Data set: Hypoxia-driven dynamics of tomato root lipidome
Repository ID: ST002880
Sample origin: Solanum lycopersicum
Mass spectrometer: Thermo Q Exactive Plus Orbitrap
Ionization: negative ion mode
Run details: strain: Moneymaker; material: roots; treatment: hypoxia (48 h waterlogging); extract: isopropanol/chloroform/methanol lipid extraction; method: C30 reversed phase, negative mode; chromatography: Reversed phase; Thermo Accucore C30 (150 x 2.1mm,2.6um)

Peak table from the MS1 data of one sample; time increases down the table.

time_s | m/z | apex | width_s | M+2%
1491 | 885.6830 | 2.9e5 | 6 | 25
1492 | 112.9460 | 2.0e5 | 7 | -
1492 | 873.6829 | 9.8e4 | 7 | -
1496 | 197.9625 | 2.9e5 | 13 | -
1496 | 287.8662 | 6.8e4 | 10 | -
1496 | 319.8728 | 6.2e4 | 6 | -
1496 | 257.9085 | 5.6e4 | 10 | -
1496 | 214.9087 | 5.5e4 | 8 | -
1496 | 101.9227 | 5.4e4 | 35 | -
1497 | 271.0161 | 4.3e5 | 19 | -
1497 | 113.0228 | 2.5e5 | 10 | -
1497 | 294.9503 | 2.5e5 | 9 | -
1497 | 280.8984 | 2.0e5 | 5 | -
1497 | 112.9875 | 1.9e5 | 39 | -
1497 | 117.9177 | 1.7e5 | 35 | -
1497 | 180.9723 | 1.4e5 | 19 | -
1497 | 210.9159 | 1.1e5 | 7 | -
1497 | 290.8658 | 9.9e4 | 10 | -
1497 | 288.8649 | 7.4e4 | 9 | -
1497 | 342.8550 | 6.5e4 | 35 | -
1497 | 335.8560 | 5.9e4 | 8 | -
1497 | 243.9529 | 5.9e4 | 6 | -
1498 | 258.9008 | 4.3e5 | 7 | -
1498 | 113.9249 | 2.4e5 | 13 | -
1498 | 112.9801 | 2.1e5 | 8 | -
1498 | 100.9245 | 1.6e5 | 35 | -
1498 | 200.8582 | 1.6e5 | 7 | -
1498 | 336.8557 | 1.5e5 | 7 | -
1498 | 334.8548 | 8.5e4 | 7 | -
1498 | 259.9007 | 8.4e4 | 8 | -
1498 | 299.9192 | 7.1e4 | 34 | -
1498 | 284.8671 | 5.9e4 | 11 | -
1498 | 338.8578 | 5.6e4 | 9 | -
1499 | 112.9447 | 1.7e5 | 8 | -
1499 | 103.0386 | 1.4e5 | 22 | -
1499 | 182.9878 | 1.1e5 | 173 | -
1499 | 127.0387 | 6.3e4 | 42 | -
1499 | 112.9969 | 5.5e4 | 10 | -
1502 | 112.9807 | 1.3e5 | 2 | -
1502 | 722.4718 | 6.0e4 | 5 | -
1505 | 112.9464 | 1.2e5 | 2 | -
1506 | 239.0595 | 1.4e5 | 4 | -
1506 | 313.0787 | 1.1e5 | 6 | 12
1506 | 655.6038 | 9.3e4 | 6 | -
1506 | 165.0399 | 8.7e4 | 6 | -
1508 | 146.9223 | 1.7e5 | 20 | -
1509 | 188.8870 | 9.8e4 | 9 | -
1509 | 189.8882 | 5.4e4 | 10 | -
1510 | 220.8770 | 3.5e5 | 8 | -
1510 | 219.8782 | 3.2e5 | 8 | -
1510 | 216.8791 | 2.8e5 | 9 | -
1510 | 221.8784 | 2.0e5 | 8 | -
1510 | 899.6986 | 1.9e5 | 7 | 19
1510 | 224.8799 | 1.9e5 | 10 | -
1510 | 218.8775 | 1.8e5 | 8 | -
1510 | 190.8876 | 1.4e5 | 9 | -
1510 | 187.8880 | 9.4e4 | 9 | -
1510 | 342.8550 | 7.0e4 | 14 | -
1510 | 192.8897 | 5.8e4 | 9 | -
1511 | 197.9625 | 4.6e5 | 6 | -
1511 | 184.8890 | 1.0e5 | 8 | 53
1511 | 163.8393 | 7.7e4 | 5 | -
1511 | 341.8574 | 7.4e4 | 8 | -
1511 | 183.8971 | 6.0e4 | 8 | -
1511 | 165.8364 | 5.5e4 | 6 | -
1513 | 249.9637 | 7.1e4 | 5 | -
1513 | 146.9648 | 6.6e4 | 10 | -
1513 | 154.9726 | 5.7e4 | 6 | -
1514 | 280.8984 | 1.9e5 | 5 | -
1516 | 113.0226 | 2.0e5 | 6 | -
1517 | 146.9222 | 1.3e5 | 4 | -
1517 | 158.9898 | 1.0e5 | 8 | -
1517 | 148.9177 | 7.9e4 | 283 | -
1517 | 856.6804 | 1.1e5 | 6 | 14
1519 | 146.9220 | 1.2e5 | 3 | -
1519 | 639.5726 | 1.0e5 | 6 | -
1520 | 112.9801 | 2.1e5 | 25 | -
1521 | 134.8934 | 4.8e5 | 14 | -
1521 | 755.5813 | 5.8e4 | 7 | -
1521 | 667.6040 | 3.1e5 | 6 | 12
1521 | 159.0652 | 8.9e4 | 1433 | -
1522 | 112.9446 | 1.9e5 | 10 | -
1522 | 158.9899 | 1.1e5 | 75 | -
1524 | 338.8578 | 8.0e4 | 15 | -
1525 | 334.8548 | 1.1e5 | 18 | -
1526 | 284.8672 | 7.9e4 | 16 | -
1527 | 294.9504 | 3.4e5 | 8 | -
1527 | 280.8984 | 2.9e5 | 10 | -
1527 | 218.8775 | 1.7e5 | 16 | -
1527 | 146.9222 | 1.5e5 | 16 | -
1527 | 130.9278 | 1.0e5 | 34 | -
1527 | 317.0060 | 8.3e4 | 15 | -
1527 | 156.8938 | 6.5e4 | 20 | -
1527 | 214.9088 | 6.2e4 | 16 | -
1527 | 249.9638 | 5.7e4 | 10 | -
1527 | 302.9540 | 5.5e4 | 10 | -
1528 | 243.9530 | 7.5e4 | 10 | -
1528 | 241.8563 | 5.8e4 | 9 | -
1528 | 117.9350 | 4.8e5 | 43 | -
1529 | 142.9278 | 2.3e5 | 35 | -
1529 | 112.9448 | 1.8e5 | 5 | -
1529 | 651.5362 | 1.7e5 | 5 | -
1529 | 113.0222 | 1.7e5 | 6 | -
1529 | 239.0596 | 1.1e5 | 5 | -
1529 | 319.8728 | 6.6e4 | 9 | -
1529 | 165.0400 | 6.6e4 | 5 | -
1530 | 113.9249 | 2.4e5 | 38 | -
1530 | 200.8582 | 1.9e5 | 15 | -
1530 | 100.9245 | 1.8e5 | 64 | -
1530 | 210.9159 | 1.3e5 | 19 | -
1530 | 288.8650 | 8.1e4 | 18 | -
1530 | 313.0788 | 7.4e4 | 5 | -
1530 | 335.8561 | 6.4e4 | 18 | -
1530 | 257.9085 | 5.4e4 | 30 | -
1531 | 258.9008 | 4.5e5 | 17 | -
1531 | 112.9805 | 2.2e5 | 20 | -
1531 | 213.9102 | 2.1e5 | 27 | -
1531 | 259.9007 | 1.0e5 | 16 | -
1532 | 114.9327 | 2.3e5 | 70 | -
1532 | 145.9257 | 6.0e4 | 23 | -
1532 | 332.8552 | 5.4e4 | 18 | -
1533 | 336.8557 | 1.4e5 | 18 | -
1533 | 330.8571 | 8.7e4 | 18 | -
1533 | 112.9720 | 5.5e4 | 8 | -
1533 | 211.8501 | 6.8e4 | 25 | -
1534 | 113.0224 | 1.9e5 | 3 | -
1534 | 112.9444 | 1.4e5 | 3 | -
1534 | 208.8482 | 1.0e5 | 22 | -
1535 | 212.8491 | 1.9e5 | 21 | -
1536 | 136.8904 | 2.3e5 | 32 | -
1536 | 210.8484 | 1.4e5 | 22 | -
1536 | 209.8493 | 1.3e5 | 22 | -
1536 | 206.8502 | 1.2e5 | 21 | -
1536 | 882.6959 | 1.1e5 | 5 | 12
1536 | 214.8511 | 8.4e4 | 30 | -
1536 | 135.8936 | 8.1e4 | 32 | -
1536 | 214.8459 | 6.9e4 | 18 | -
1536 | 150.8885 | 5.5e4 | 36 | -
1537 | 112.9458 | 2.1e5 | 22 | -
1539 | 112.9804 | 2.1e5 | 15 | -
1540 | 113.0231 | 2.1e5 | 7 | -
1540 | 913.7144 | 4.4e5 | 6 | 23
1540 | 771.6665 | 7.4e4 | 5 | 26
1542 | 146.9223 | 1.2e5 | 8 | -
1543 | 112.9803 | 2.1e5 | 28 | -
1544 | 113.0232 | 2.4e5 | 18 | -
1544 | 887.6988 | 2.1e5 | 5 | 20
1545 | 333.8560 | 1.1e5 | 10 | -
1547 | 113.9249 | 2.4e5 | 54 | -
1547 | 142.9279 | 2.1e5 | 56 | -
1547 | 200.8582 | 1.7e5 | 10 | -
1547 | 336.8557 | 1.4e5 | 10 | -
1547 | 330.8570 | 7.9e4 | 10 | -
1547 | 338.8578 | 6.1e4 | 9 | -
1548 | 258.9008 | 3.9e5 | 10 | -
1549 | 113.0221 | 1.3e5 | 7 | -
1549 | 317.0059 | 7.1e4 | 10 | -
1550 | 239.0595 | 1.3e5 | 7 | -
1550 | 313.0787 | 1.0e5 | 5 | -
1550 | 165.0400 | 6.9e4 | 7 | -
1550 | 192.8558 | 6.6e4 | 13 | -
1551 | 128.0341 | 8.3e4 | 384 | -
1551 | 190.8586 | 8.2e4 | 16 | -
1553 | 149.9358 | 4.9e5 | 165 | -
1553 | 220.8771 | 4.2e5 | 19 | -
1553 | 216.8792 | 3.5e5 | 16 | -
1553 | 174.9552 | 2.8e5 | 294 | -
1553 | 261.9142 | 2.6e5 | 16 | -
1553 | 145.0495 | 2.5e5 | 460 | -
1553 | 218.8775 | 2.4e5 | 15 | -
1553 | 221.8784 | 2.4e5 | 19 | -
1553 | 146.9223 | 2.0e5 | 18 | -
1553 | 163.8393 | 1.5e5 | 10 | -
1553 | 162.8924 | 1.4e5 | 21 | -
1553 | 165.8364 | 1.3e5 | 10 | -
1553 | 342.8550 | 1.2e5 | 12 | -
1553 | 341.8574 | 1.0e5 | 13 | -
1553 | 147.9201 | 9.9e4 | 169 | -
1553 | 236.0827 | 8.7e4 | 171 | -
1553 | 129.9745 | 8.7e4 | 13 | -
1553 | 251.8853 | 8.5e4 | 11 | -
1553 | 192.8897 | 8.2e4 | 16 | -
1553 | 921.7187 | 7.8e4 | 4 | -
1553 | 225.0613 | 7.8e4 | 11 | -
1553 | 186.8873 | 7.3e4 | 17 | -
1553 | 224.9990 | 7.3e4 | 8 | -
1553 | 189.8883 | 7.3e4 | 30 | -
1553 | 127.0364 | 7.1e4 | 5 | -
1553 | 243.8535 | 7.1e4 | 14 | -
1553 | 329.9016 | 7.0e4 | 14 | -
1553 | 157.0108 | 6.4e4 | 11 | -
1553 | 175.8653 | 6.1e4 | 9 | -
1553 | 161.8930 | 5.9e4 | 13 | -
1553 | 397.8891 | 5.8e4 | 14 | -
1553 | 168.8353 | 5.6e4 | 13 | -
1554 | 264.9345 | 1.4e5 | 10 | -
1554 | 184.8890 | 1.2e5 | 14 | -
1554 | 170.8324 | 1.0e5 | 13 | -
1554 | 241.8564 | 9.7e4 | 13 | -
1554 | 183.8971 | 9.5e4 | 12 | -
1554 | 173.8682 | 7.0e4 | 9 | -
1555 | 293.0493 | 1.4e5 | 11 | -
1556 | 146.9648 | 1.3e5 | 14 | -
1556 | 227.9815 | 1.2e5 | 53 | -
1558 | 294.9504 | 4.9e5 | 11 | 2
1558 | 280.8984 | 4.5e5 | 9 | -
1558 | 154.9726 | 2.1e5 | 12 | -
1558 | 195.0244 | 1.3e5 | 12 | -
1558 | 144.0267 | 8.8e4 | 13 | -
1560 | 913.7145 | 2.7e5 | 5 | 23
1560 | 234.9237 | 7.2e4 | 9 | -
1560 | 927.7292 | 6.6e4 | 5 | -
1562 | 243.9530 | 7.6e4 | 10 | -
1562 | 901.7148 | 7.5e4 | 6 | -
1564 | 336.8557 | 1.4e5 | 27 | -
1564 | 259.9007 | 8.9e4 | 29 | -
1564 | 335.8561 | 7.3e4 | 27 | -
1566 | 112.9452 | 2.0e5 | 4 | -
1566 | 239.0595 | 1.3e5 | 6 | -
1567 | 212.8491 | 2.2e5 | 26 | -
1567 | 206.8502 | 1.4e5 | 26 | -
1567 | 208.8482 | 1.2e5 | 25 | -
1567 | 214.8511 | 9.2e4 | 26 | -
1567 | 313.0787 | 9.2e4 | 6 | -
1567 | 769.6717 | 8.6e4 | 6 | -
1567 | 165.0399 | 7.7e4 | 6 | -
1567 | 211.8501 | 6.5e4 | 26 | -
1570 | 209.8493 | 1.4e5 | 26 | -
1572 | 113.0227 | 2.3e5 | 10 | -
1574 | 927.7300 | 2.6e5 | 9 | 21
1574 | 289.8664 | 6.6e4 | 32 | -
1574 | 901.7145 | 5.9e4 | 4 | -
1574 | 506.4297 | 5.5e4 | 13 | -
1575 | 112.9800 | 2.2e5 | 15 | -
1575 | 695.6350 | 1.9e5 | 6 | 17
1575 | 146.9221 | 1.1e5 | 13 | -
1575 | 287.8662 | 9.9e4 | 55 | -
1577 | 333.8561 | 1.0e5 | 29 | -
1577 | 330.8571 | 9.2e4 | 27 | -
1577 | 239.1287 | 6.2e4 | 42 | -
1577 | 112.9460 | 2.1e5 | 14 | -
1577 | 171.0654 | 7.0e4 | 1502 | -
1577 | 134.9205 | 5.6e4 | 17 | -
1579 | 915.7302 | 3.3e5 | 6 | 22
1579 | 136.8904 | 2.2e5 | 27 | -
1579 | 505.4266 | 1.0e5 | 24 | -
1579 | 150.8885 | 7.0e4 | 26 | -
1580 | 239.0596 | 1.2e5 | 5 | -
1580 | 338.8578 | 6.7e4 | 28 | -
1580 | 313.0787 | 6.6e4 | 7 | -
1580 | 783.6880 | 5.7e4 | 7 | -
1580 | 165.0399 | 5.7e4 | 8 | -
1581 | 113.0233 | 2.3e5 | 5 | -
1581 | 112.9804 | 2.1e5 | 20 | -
1581 | 214.8459 | 7.6e4 | 27 | -
1583 | 332.8551 | 6.2e4 | 29 | -
1584 | 334.8548 | 1.0e5 | 30 | -
1584 | 317.0059 | 8.6e4 | 27 | -
1584 | 134.9206 | 5.8e4 | 18 | -
1585 | 234.9236 | 5.7e4 | 16 | -
1587 | 294.9504 | 3.5e5 | 16 | -
1588 | 927.7302 | 2.0e5 | 6 | -
1588 | 161.8931 | 6.8e4 | 17 | -
1590 | 280.8984 | 3.2e5 | 16 | -
1590 | 154.9726 | 2.2e5 | 12 | -
1590 | 260.9164 | 1.3e5 | 15 | -
1590 | 243.8535 | 7.1e4 | 12 | -
1591 | 799.6978 | 4.0e5 | 8 | 18
1591 | 146.9648 | 1.2e5 | 13 | -
1591 | 129.9745 | 1.1e5 | 11 | -
1591 | 235.0847 | 1.1e5 | 184 | -
1591 | 158.8921 | 6.3e4 | 13 | -
1593 | 219.8782 | 4.0e5 | 13 | -
1593 | 239.0595 | 2.9e5 | 5 | -
1593 | 224.8799 | 2.5e5 | 15 | -
1593 | 145.0495 | 2.4e5 | 389 | -
1593 | 190.8876 | 2.0e5 | 13 | -
1593 | 165.8364 | 1.9e5 | 11 | -
1593 | 313.0787 | 1.9e5 | 7 | -
1593 | 163.8393 | 1.9e5 | 10 | -
1593 | 264.9345 | 1.7e5 | 10 | -
1593 | 146.9225 | 1.6e5 | 18 | -
1593 | 241.8564 | 1.5e5 | 11 | -
1593 | 165.0399 | 1.5e5 | 5 | -
1593 | 195.0244 | 1.4e5 | 11 | -
1593 | 170.8324 | 1.3e5 | 12 | -
1593 | 187.8881 | 1.3e5 | 13 | -
1593 | 293.0493 | 1.3e5 | 11 | -
1593 | 188.8871 | 1.3e5 | 11 | -
1593 | 183.8971 | 1.2e5 | 11 | -
1593 | 160.8917 | 1.1e5 | 12 | -
1593 | 190.8586 | 1.1e5 | 12 | -
1593 | 159.8929 | 1.0e5 | 15 | -
1593 | 156.8938 | 9.7e4 | 25 | -
1593 | 127.0364 | 9.7e4 | 10 | -
1593 | 117.0179 | 9.4e4 | 1162 | -
1593 | 144.0267 | 9.0e4 | 12 | -
1593 | 168.8353 | 8.9e4 | 11 | -
1593 | 157.0109 | 8.4e4 | 11 | -
1593 | 341.8574 | 8.3e4 | 12 | -
1593 | 196.8783 | 7.9e4 | 12 | -
1593 | 329.9017 | 7.9e4 | 13 | -
1593 | 223.0280 | 7.8e4 | 8 | -
1593 | 251.8853 | 7.6e4 | 11 | -
1593 | 173.8682 | 7.3e4 | 13 | -
1593 | 397.8890 | 7.3e4 | 12 | -
1593 | 224.9989 | 7.0e4 | 11 | -
1593 | 359.0842 | 7.0e4 | 5 | -
1593 | 175.8653 | 7.0e4 | 11 | -
1593 | 172.8295 | 6.6e4 | 11 | -
1593 | 192.8558 | 6.6e4 | 13 | -
1593 | 167.8334 | 5.8e4 | 8 | -
1593 | 206.9722 | 5.5e4 | 14 | -
1593 | 164.8945 | 5.4e4 | 12 | -
1597 | 104.6403 | 5.9e4 | 4 | -
1600 | 915.7302 | 4.3e5 | 5 | 21
1600 | 112.9808 | 1.6e5 | 2 | -
1601 | 112.9450 | 1.9e5 | 12 | -
1602 | 112.9803 | 2.0e5 | 25 | -
1602 | 505.4266 | 7.2e4 | 10 | -
1603 | 113.0229 | 2.2e5 | 8 | -
1605 | 239.0595 | 1.3e5 | 7 | -
1605 | 313.0788 | 8.9e4 | 7 | -
1606 | 929.7460 | 1.9e5 | 7 | 24
1606 | 196.8783 | 6.9e4 | 9 | -
1606 | 165.0399 | 6.5e4 | 8 | -
1606 | 194.8776 | 5.7e4 | 9 | -
1608 | 280.8984 | 2.9e5 | 9 | -
1608 | 216.8792 | 2.7e5 | 10 | -
1608 | 146.9649 | 1.5e5 | 8 | -
1608 | 146.9220 | 9.4e4 | 9 | -
1608 | 154.9726 | 8.9e4 | 9 | -
1608 | 163.8394 | 7.1e4 | 8 | -
1608 | 195.0244 | 7.0e4 | 7 | -
1608 | 293.0492 | 6.7e4 | 7 | -
1608 | 165.8364 | 6.3e4 | 11 | -
1608 | 264.9345 | 6.2e4 | 6 | -
1611 | 797.7036 | 1.0e5 | 7 | -
1612 | 113.0231 | 2.5e5 | 10 | -
1614 | 112.9803 | 2.1e5 | 16 | -
1615 | 929.7457 | 1.7e5 | 6 | 22
1615 | 113.0215 | 6.9e4 | 5 | -
1615 | 313.0788 | 7.7e4 | 4 | -
1616 | 723.6666 | 1.5e5 | 6 | -
1616 | 227.9815 | 1.3e5 | 20 | -
1616 | 333.8561 | 1.0e5 | 8 | -
1616 | 112.9905 | 6.4e4 | 11 | -
1616 | 180.8587 | 5.5e4 | 8 | -
1618 | 258.9008 | 3.4e5 | 14 | -
1618 | 112.9803 | 2.2e5 | 14 | -
1618 | 112.9455 | 2.1e5 | 10 | -
1618 | 336.8557 | 1.5e5 | 9 | 40
1618 | 334.8548 | 9.9e4 | 21 | -
1618 | 330.8571 | 8.5e4 | 8 | -
1618 | 259.9008 | 7.4e4 | 13 | -
1618 | 317.0059 | 7.2e4 | 10 | -
1618 | 100.9447 | 6.0e4 | 12 | -
1618 | 332.8551 | 5.5e4 | 10 | -
1619 | 200.8582 | 1.2e5 | 27 | -
1623 | 163.8394 | 1.1e5 | 7 | -
1623 | 187.8881 | 1.0e5 | 9 | -
1623 | 165.8364 | 1.0e5 | 7 | -
1623 | 129.9745 | 8.8e4 | 10 | -
1623 | 168.8353 | 8.1e4 | 9 | -
1623 | 172.8293 | 6.0e4 | 11 | -
1623 | 192.8897 | 5.8e4 | 27 | -
1623 | 157.0108 | 5.7e4 | 10 | -
1624 | 220.8771 | 3.8e5 | 12 | -
1624 | 219.8782 | 3.4e5 | 13 | -
1624 | 216.8792 | 3.2e5 | 14 | -
1624 | 154.9726 | 2.7e5 | 9 | -
1624 | 929.7458 | 2.5e5 | 5 | 25
1624 | 218.8775 | 2.1e5 | 7 | -
1624 | 239.0596 | 2.0e5 | 6 | -
1624 | 224.8799 | 1.9e5 | 15 | -
1624 | 221.8784 | 1.9e5 | 14 | -
1624 | 190.8876 | 1.7e5 | 11 | -
1624 | 313.0787 | 1.2e5 | 6 | -
1624 | 264.9346 | 1.2e5 | 7 | -
1624 | 188.8871 | 1.1e5 | 12 | -
1624 | 184.8890 | 9.8e4 | 15 | 63
1624 | 165.0400 | 8.6e4 | 6 | -
1624 | 196.8783 | 8.2e4 | 7 | -
1624 | 189.8883 | 6.1e4 | 27 | -
1624 | 250.9647 | 5.5e4 | 9 | -
1628 | 146.9223 | 1.2e5 | 20 | -
1629 | 113.0233 | 2.2e5 | 8 | -
1632 | 317.0060 | 7.5e4 | 13 | -
1633 | 113.0226 | 1.8e5 | 6 | -
1635 | 955.7612 | 4.7e5 | 6 | 23
1635 | 313.0787 | 9.2e4 | 6 | -
1635 | 165.0399 | 6.1e4 | 6 | -
1636 | 195.0244 | 1.8e5 | 8 | -
1636 | 146.9648 | 1.4e5 | 22 | -
1636 | 384.9355 | 1.2e5 | 7 | -
1636 | 146.9223 | 1.2e5 | 10 | -
1636 | 241.8564 | 1.2e5 | 21 | -
1636 | 129.9745 | 1.1e5 | 8 | -
1636 | 144.0267 | 1.0e5 | 8 | -
1636 | 264.9346 | 8.0e4 | 7 | -
